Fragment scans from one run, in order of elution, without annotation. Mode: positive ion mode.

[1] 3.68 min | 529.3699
# Ion m/z,rel. int. (%)
127.0370,75
129.1042,33
185.1005,76
186.1051,34
242.1496,56
299.1703,65
313.1871,43
341.1961,35
484.2783,100
485.2896,54

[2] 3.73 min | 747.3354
# Ion m/z,rel. int. (%)
136.0780,100
223.1120,37
235.1060,32
251.1030,36
304.1267,32
322.1421,33
334.1760,31
341.1948,38
396.1546,39
414.1685,43

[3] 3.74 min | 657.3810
# Ion m/z,rel. int. (%)
323.1823,2
339.1774,19
340.1814,3
341.1925,100
342.1959,15

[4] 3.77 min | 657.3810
# Ion m/z,rel. int. (%)
319.1525,14
339.1723,36
340.1752,20
341.1913,100
342.1946,16
357.1850,10
358.1882,11
362.1924,51
363.1776,58
364.1819,16

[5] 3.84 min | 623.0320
# Ion m/z,rel. int. (%)
319.1511,10
321.1653,8
323.1824,89
324.1853,17
325.1978,28
327.2134,7
477.9886,12
540.0063,37
558.0153,11
623.0322,100

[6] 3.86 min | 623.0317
# Ion m/z,rel. int. (%)
321.1661,51
322.1700,28
323.1812,62
325.1972,92
326.2013,14
327.2130,41
477.9884,12
540.0051,40
558.0167,12
623.0318,100

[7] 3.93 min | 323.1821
# Ion m/z,rel. int. (%)
147.1156,6
148.0791,7
165.0951,6
168.0496,7
190.1001,5
229.1084,5
307.1825,22
308.1910,8
321.1696,19
323.1793,100

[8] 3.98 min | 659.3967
# Ion m/z,rel. int. (%)
321.1626,4
323.1787,5
325.1958,15
326.1988,4
339.1753,10
340.1856,3
341.1939,100
342.1964,19
355.1706,14
365.1933,5

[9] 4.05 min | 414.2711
# Ion m/z,rel. int. (%)
118.1269,58
129.1060,100
200.1050,48
242.1503,27
257.1234,36
271.1424,37
271.1773,44
299.1714,65
328.1985,25
356.1918,49

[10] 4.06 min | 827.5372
# Ion m/z,rel. int. (%)
299.1711,62
356.1933,56
370.2074,25
427.2651,48
441.2449,26
455.2594,100
540.3128,67
597.3362,34
710.4189,55
827.5392,47

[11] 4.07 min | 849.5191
# Ion m/z,rel. int. (%)
263.1656,5
325.1980,4
339.1781,10
340.1805,5
341.1975,9
529.2756,5
531.2920,12
532.2931,5
533.2952,4
849.5211,100

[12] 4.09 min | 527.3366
# Ion m/z,rel. int. (%)
169.1361,30
173.1310,47
197.1299,42
201.1248,38
228.1705,15
229.1541,17
282.1814,100
283.1829,14
286.1800,18
395.2642,15

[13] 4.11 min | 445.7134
# Ion m/z,rel. int. (%)
157.0799,29
159.0959,27
185.0947,29
188.0724,74
205.0979,16
304.1449,100
305.1451,18
332.1376,54
333.1412,16
431.2068,30

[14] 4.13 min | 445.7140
# Ion m/z,rel. int. (%)
157.0780,24
159.0958,27
185.0950,25
188.0722,86
263.1614,14
304.1444,100
305.1477,35
332.1418,57
333.1437,18
431.2058,24

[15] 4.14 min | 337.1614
# Ion m/z,rel. int. (%)
109.1067,11
127.1143,4
167.0344,100
168.0348,11
185.0428,4
191.0238,6
201.0066,4
211.1318,3
321.1640,6
337.1592,34

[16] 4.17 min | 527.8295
# Ion m/z,rel. int. (%)
169.1360,32
173.1306,44
197.1304,56
201.1253,31
229.1542,18
275.1606,19
282.1817,100
283.1857,16
286.1766,15
395.2640,21

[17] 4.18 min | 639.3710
# Ion m/z,rel. int. (%)
167.0342,7
321.1685,5
323.1815,23
324.1857,5
325.1976,100
326.2005,17
337.1599,11
338.1640,3
339.1763,19
340.1789,4

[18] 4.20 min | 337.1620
# Ion m/z,rel. int. (%)
132.0488,35
137.0670,28
143.0921,35
167.0346,50
183.0660,29
185.0913,28
187.1130,49
233.1046,35
321.1667,31
337.1590,100

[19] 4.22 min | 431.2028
# Ion m/z,rel. int. (%)
149.0244,12
151.0375,44
263.1714,11
275.1628,5
286.1617,7
303.1547,85
304.1659,8
385.1969,24
429.1868,13
431.2007,100

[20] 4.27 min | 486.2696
# Ion m/z,rel. int. (%)
126.0592,51
135.1260,16
138.0577,100
144.0703,29
159.1141,17
189.0905,23
189.1280,17
197.1332,16
204.0881,28
245.1499,18

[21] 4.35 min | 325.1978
# Ion m/z,rel. int. (%)
165.0540,2
307.1868,14
308.1881,2
309.1905,1
325.1973,100

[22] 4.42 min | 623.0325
# Ion m/z,rel. int. (%)
325.1982,100
393.9696,20
413.9754,14
415.9710,13
455.9860,18
475.9936,23
477.9884,37
540.0056,98
558.0154,31
623.0314,99

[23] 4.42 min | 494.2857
# Ion m/z,rel. int. (%)
120.0847,48
183.1149,40
205.1350,100
217.1343,35
233.1303,30
245.1293,79
268.1656,85
339.2027,47
342.1815,36
427.2327,55

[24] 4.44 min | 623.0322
# Ion m/z,rel. int. (%)
325.1986,100
393.9700,16
413.9747,10
415.9702,11
455.9874,12
475.9929,18
477.9890,29
540.0052,77
558.0157,23
623.0332,72

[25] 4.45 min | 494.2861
# Ion m/z,rel. int. (%)
120.0855,34
183.1156,32
205.1344,52
245.1287,39
268.1656,46
302.1486,45
304.1436,89
332.1379,100
427.2299,25
445.2235,33

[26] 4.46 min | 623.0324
# Ion m/z,rel. int. (%)
325.1978,100
393.9705,13
413.9764,9
415.9716,10
455.9878,10
475.9933,15
477.9891,23
540.0048,66
558.0153,24
623.0308,66

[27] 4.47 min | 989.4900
# Ion m/z,rel. int. (%)
302.1481,72
332.1393,45
441.1898,29
445.2232,72
446.2262,34
486.2130,21
746.3676,100
747.3741,45
961.4998,33
989.4952,80

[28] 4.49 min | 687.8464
# Ion m/z,rel. int. (%)
216.0983,93
302.1499,87
303.1531,25
304.1441,33
325.1995,66
332.1385,65
387.1680,100
388.1678,19
445.2226,58
625.3652,23

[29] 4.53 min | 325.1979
# Ion m/z,rel. int. (%)
165.0539,2
307.1876,12
308.1906,2
325.1974,100

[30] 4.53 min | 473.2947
# Ion m/z,rel. int. (%)
233.1137,5
242.1176,13
304.1801,22
304.6796,5
313.1848,40
313.6848,14
322.1900,100
322.6901,35
323.1950,6
359.1719,4

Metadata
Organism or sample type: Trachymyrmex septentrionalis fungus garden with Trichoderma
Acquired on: impact
Extract: dichloromethane-methanol 2:1
Material: fungus garden
Data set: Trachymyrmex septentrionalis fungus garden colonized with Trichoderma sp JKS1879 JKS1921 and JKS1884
